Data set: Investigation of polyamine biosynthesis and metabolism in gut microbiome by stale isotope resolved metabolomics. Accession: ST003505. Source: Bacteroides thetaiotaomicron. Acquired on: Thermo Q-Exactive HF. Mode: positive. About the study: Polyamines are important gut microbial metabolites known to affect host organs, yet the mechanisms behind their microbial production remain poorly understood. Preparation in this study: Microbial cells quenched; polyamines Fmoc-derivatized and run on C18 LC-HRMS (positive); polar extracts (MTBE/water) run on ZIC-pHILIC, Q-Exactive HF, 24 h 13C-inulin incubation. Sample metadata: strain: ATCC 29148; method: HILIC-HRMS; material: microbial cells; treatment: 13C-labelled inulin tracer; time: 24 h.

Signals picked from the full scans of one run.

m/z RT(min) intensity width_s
133.0974 17.16 7.4e5 16
101.0795 17.17 5.8e5 3
74.0971 17.20 6.5e5 4
89.0796 17.20 3.8e5 3
60.0452 17.20 3.2e5 18
101.0795 17.21 5.9e5 1
128.0709 17.24 3.3e5 3
74.0971 17.25 7.8e5 2
86.0607 17.25 2.0e5 37
74.0971 17.27 7.1e5 3
128.0709 17.27 3.3e5 9
104.0710 17.30 1.4e6 1
101.0798 17.31 5.6e5 1
104.0711 17.31 1.4e6 1
101.0795 17.32 6.0e5 1
112.0873 17.33 2.2e5 19
104.0711 17.35 1.5e6 4
84.0814 17.35 3.5e5 1
60.0452 17.35 2.9e5 2
200.1143 17.35 2.5e5 25
74.0971 17.36 7.5e5 6
215.1272 17.37 3.9e5 24
84.0814 17.37 3.9e5 2
128.9537 17.38 2.7e5 16
101.0795 17.39 6.3e5 4
74.0971 17.41 7.5e5 3
89.0796 17.41 3.8e5 14
128.0708 17.41 2.9e5 4
104.0711 17.42 1.4e6 2
101.0796 17.44 6.3e5 2
101.0795 17.44 6.3e5 1
104.0711 17.45 1.4e6 2
133.0973 17.45 5.2e5 4
271.1514 17.46 1.5e6 37
74.0971 17.46 7.4e5 11
128.9537 17.46 2.3e5 2
128.9537 17.48 2.7e5 2
60.0452 17.48 3.1e5 3
101.0795 17.49 6.2e5 2
104.0710 17.50 1.4e6 2
128.0708 17.52 2.6e5 4
147.1129 17.52 7.0e5 1
133.0974 17.52 5.7e5 2
104.0711 17.54 1.4e6 3
60.0452 17.54 3.0e5 4
104.0711 17.57 1.5e6 1
147.1129 17.57 7.8e5 59
84.0814 17.57 3.0e5 3
114.0917 17.59 6.7e5 12
104.0711 17.60 1.5e6 4
89.0796 17.60 3.6e5 2
128.9537 17.60 2.8e5 6
128.0709 17.60 2.5e5 13
101.0795 17.61 6.2e5 10
130.1593 17.61 5.2e5 26
131.1293 17.61 2.6e5 40
131.0817 17.62 3.0e5 5
89.0796 17.62 3.9e5 6
60.0452 17.64 3.1e5 6
320.1719 17.65 5.1e5 42
84.0814 17.66 2.6e5 11
104.0711 17.67 1.5e6 2
74.0971 17.67 6.8e5 2
60.0452 17.67 3.1e5 1
74.0971 17.68 7.0e5 1
74.0971 17.70 7.2e5 3
101.0795 17.70 6.4e5 10
60.0452 17.70 3.1e5 5
103.1316 17.72 2.8e5 3
133.0974 17.72 6.1e5 12
133.0974 17.73 6.1e5 5
116.0710 17.73 3.1e5 27
104.0711 17.74 1.5e6 1
74.0971 17.76 7.2e5 2
104.0711 17.76 1.4e6 1
89.0796 17.76 3.5e5 3
131.0817 17.78 3.0e5 4
104.0711 17.78 1.5e6 1
74.0971 17.80 7.3e5 2
133.0974 17.83 6.2e5 13
89.0800 17.83 3.3e5 2
84.0814 17.83 2.6e5 7
116.0710 17.83 3.3e5 4
60.0452 17.84 3.2e5 7
104.0711 17.86 1.6e6 4
74.0971 17.86 7.2e5 4
130.1593 17.86 4.7e5 4
89.0796 17.86 3.5e5 6
131.1294 17.86 2.1e5 2
60.0452 17.88 3.1e5 8
116.0710 17.89 2.8e5 5
104.0711 17.92 1.5e6 5
101.0795 17.92 5.7e5 2
84.0814 17.94 2.1e5 2
101.0795 17.94 6.2e5 6
131.0817 17.95 2.9e5 14
103.1316 17.95 2.7e5 3
104.0711 17.96 1.5e6 2
104.0710 17.99 1.5e6 2
74.0971 17.99 7.1e5 2
116.0710 17.99 2.7e5 5
131.1293 17.99 2.2e5 18
100.0788 17.99 2.0e5 3
103.1317 17.99 3.0e5 2
60.0452 18.02 3.0e5 1
84.0814 18.03 1.9e5 10
104.0710 18.04 1.5e6 2
114.0917 18.04 6.2e5 43
133.0974 18.04 5.5e5 11
130.1593 18.04 4.1e5 16
101.0795 18.04 6.3e5 8
74.0971 18.05 6.7e5 3
103.1315 18.05 2.5e5 4
104.0711 18.06 1.5e6 2
116.0710 18.06 2.7e5 7
89.0796 18.08 3.5e5 6
59.0612 18.11 2.7e6 1
104.0711 18.11 1.5e6 3
59.0612 18.13 2.7e6 1
60.0452 18.13 3.0e5 7
74.0972 18.13 7.0e5 3
130.1593 18.14 4.1e5 2
116.0710 18.14 3.1e5 1
131.0818 18.15 3.0e5 4
101.0795 18.16 5.8e5 3
131.1293 18.18 2.3e5 1
74.0971 18.18 6.9e5 4
59.0612 18.19 2.3e6 1
116.0710 18.21 2.7e5 5
294.1675 18.21 5.6e5 26
147.5874 18.21 5.2e5 26
101.0797 18.23 5.6e5 1
59.0612 18.24 2.6e6 1
89.0796 18.24 3.3e5 3
116.0710 18.25 2.7e5 17
59.0612 18.25 2.5e6 2
104.0710 18.25 1.5e6 3
89.0797 18.26 3.1e5 4
103.1315 18.26 2.7e5 4
74.0971 18.28 7.1e5 4
128.9537 18.28 2.6e5 5
60.0452 18.28 3.0e5 6
59.0612 18.29 2.6e6 3
104.0711 18.29 1.5e6 2
131.0817 18.29 2.8e5 7
128.9537 18.30 2.3e5 1
104.0711 18.31 1.5e6 1
60.0452 18.32 3.0e5 2
128.9537 18.32 2.4e5 1
128.9537 18.33 2.5e5 3
60.0452 18.35 3.1e5 4
74.0971 18.36 6.9e5 1
103.1316 18.36 2.8e5 6
130.1592 18.37 4.3e5 72
104.0711 18.37 1.5e6 1
89.0796 18.38 3.5e5 4
104.0711 18.39 1.5e6 2
74.0971 18.39 7.2e5 3
131.0817 18.39 2.6e5 5
131.1293 18.39 2.3e5 19
59.0612 18.40 2.3e6 2
128.9537 18.41 2.6e5 8
133.0973 18.42 5.1e5 13
89.0796 18.44 3.6e5 2
59.0612 18.46 2.7e6 11
104.0711 18.46 1.5e6 8
89.0796 18.47 3.5e5 1
60.0452 18.47 2.8e5 1
89.0796 18.50 3.3e5 2
131.0817 18.51 2.7e5 14
128.9537 18.51 2.3e5 1
74.0971 18.51 7.0e5 3
60.0452 18.51 3.0e5 1
89.0796 18.52 3.3e5 1
60.0452 18.52 2.8e5 2
74.0971 18.53 7.3e5 1
113.1077 18.53 1.9e5 163
101.0795 18.54 5.8e5 3
128.9537 18.54 2.4e5 3
103.1320 18.55 2.5e5 2
74.0971 18.56 6.6e5 1
101.0794 18.56 5.6e5 1
59.0612 18.57 2.4e6 3
104.0710 18.57 1.5e6 3
74.0971 18.57 6.9e5 4
60.0452 18.58 2.9e5 3
128.9537 18.58 2.4e5 4
116.0709 18.60 2.4e5 15
133.0973 18.62 4.2e5 1
59.0612 18.63 2.6e6 2
104.0710 18.63 1.5e6 3
131.1293 18.63 2.4e5 32
104.0710 18.64 1.5e6 5
74.0971 18.64 7.2e5 2
60.0452 18.66 3.1e5 2
103.1315 18.66 2.7e5 1
74.0971 18.67 7.2e5 3
59.0612 18.67 2.5e6 3
103.1315 18.67 2.6e5 1
60.0452 18.70 2.8e5 1
